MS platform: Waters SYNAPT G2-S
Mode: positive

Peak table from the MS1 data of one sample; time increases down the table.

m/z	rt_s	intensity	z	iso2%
344.255	1106	2.7e2	-	-
124.024	1107	1.3e2	-	-
180.977	1107	1.5e2	-	-
301.285	1108	1.6e2	-	-
155.974	1108	1.5e2	-	-
325.212	1108	1.5e2	-	-
171.111	1108	1.9e2	-	-
448.259	1108	1.5e2	-	-
345.305	1109	1.4e2	-	-
342.720	1109	1.4e2	-	-
256.965	1109	2.6e2	-	-
291.133	1109	2.0e2	-	-
59.060	1109	1.5e2	-	-
331.214	1112	2.2e2	-	-
171.113	1112	1.8e2	-	-
262.982	1113	1.3e2	-	-
344.937	1114	1.6e2	-	-
124.024	1114	1.3e2	-	-
492.279	1114	2.6e2	-	-
446.268	1114	2.5e2	1	-
477.263	1114	1.8e2	-	-
199.180	1115	1.4e2	-	-
367.264	1115	2.7e2	-	-
205.162	1116	1.6e2	-	-
342.722	1116	1.6e2	-	-
139.123	1117	2.4e2	-	-
125.108	1117	1.5e2	-	-
180.979	1117	1.8e2	-	-
183.174	1117	2.7e2	-	-
194.118	1117	2.0e2	-	-
344.947	1118	1.7e2	-	-
171.113	1118	1.6e2	-	-
344.822	1118	1.5e2	-	-
344.616	1119	1.3e2	-	-
491.272	1119	2.4e2	-	-
150.113	1119	2.3e2	-	-
129.102	1119	2.1e2	-	-
347.292	1119	1.4e2	-	-
448.253	1119	1.8e2	-	-
448.261	1120	1.7e2	-	-
